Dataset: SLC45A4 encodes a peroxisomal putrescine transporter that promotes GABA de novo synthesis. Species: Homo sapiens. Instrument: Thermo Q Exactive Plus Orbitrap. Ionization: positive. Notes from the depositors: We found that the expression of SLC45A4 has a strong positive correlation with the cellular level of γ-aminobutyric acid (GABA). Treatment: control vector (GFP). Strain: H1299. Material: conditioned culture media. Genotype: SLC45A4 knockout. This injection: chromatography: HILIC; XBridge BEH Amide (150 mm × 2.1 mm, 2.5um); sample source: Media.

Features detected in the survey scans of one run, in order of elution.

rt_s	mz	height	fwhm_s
436	233.005	4.6e4	30
439	360.150	1.3e5	8
439	385.091	8.7e4	99
439	533.884	4.3e4	4
440	287.100	5.8e4	89
442	226.034	5.9e4	35
442	247.885	4.6e4	27
442	140.986	4.2e4	32
444	402.117	4.7e4	74
444	610.933	4.2e4	2
445	225.196	4.2e4	7
445	222.062	5.2e4	26
446	209.173	4.3e4	36
446	169.170	4.4e4	33
446	628.383	4.2e4	20
448	330.958	7.9e4	20
448	185.081	4.6e4	37
448	205.143	4.3e4	19
448	111.017	5.6e4	6
448	235.154	4.5e4	33
448	181.134	4.4e4	91
448	289.293	4.1e4	64
449	203.223	6.1e4	23
449	273.043	5.3e4	17
449	266.175	4.2e4	35
449	207.159	6.1e4	546
449	393.265	4.7e4	7
449	400.254	4.5e4	8
449	284.999	4.3e4	8
449	213.160	4.3e4	36
449	482.405	4.2e4	7
449	147.019	1.5e5	3
450	241.148	4.5e4	35
450	333.022	5.1e4	11
450	369.223	4.4e4	6
450	159.113	4.3e4	53
450	207.124	4.1e4	79
450	129.066	5.6e4	16
451	151.048	2.1e5	11
451	574.912	1.2e5	6
451	170.137	7.3e4	549
451	192.138	4.4e4	31
451	208.134	4.3e4	63
451	459.017	1.1e5	11
451	188.035	8.1e4	13
451	354.114	7.0e4	11
451	140.057	4.5e4	28
451	558.942	4.5e4	9
451	222.170	4.4e4	7
451	386.239	4.3e4	20
451	206.983	4.2e4	5
451	123.081	4.2e4	7
451	611.942	4.1e4	3
452	152.032	1.7e5	10
452	437.035	1.6e5	9
452	139.050	1.3e5	6
452	379.032	6.7e4	8
452	399.178	6.5e4	33
452	207.014	6.5e4	11
452	170.056	5.0e4	10
452	268.212	4.8e4	7
452	460.276	4.6e4	17
452	322.213	4.5e4	14
452	395.239	4.4e4	20
452	401.207	1.6e5	129
452	337.109	1.2e5	5
452	146.118	1.1e5	12
452	378.092	7.1e4	17
452	268.984	6.0e4	14
452	278.132	5.2e4	5
452	139.087	4.5e4	73
452	227.089	4.4e4	37
452	267.027	4.3e4	4
452	185.033	2.3e5	10
452	205.130	1.4e5	9
452	146.165	5.7e4	28
452	323.197	4.5e4	24
453	359.092	1.2e5	12
453	564.360	4.9e4	36
453	306.940	4.6e4	10
453	291.253	4.3e4	13
453	244.023	4.2e4	10
453	371.047	7.5e4	11
454	591.938	1.5e5	7
454	263.017	6.9e4	14
454	550.911	6.5e4	5
454	610.932	6.0e4	7
454	393.103	5.7e4	15
454	302.197	4.6e4	33
454	481.317	4.4e4	7
454	149.083	6.9e4	15
454	628.383	6.0e4	11
454	119.086	4.9e4	93
454	331.092	4.7e4	8
454	430.265	4.6e4	37
454	235.154	4.1e4	47
454	335.182	8.4e4	124
454	166.098	5.9e4	542
454	246.976	5.1e4	15
454	349.065	4.9e4	9
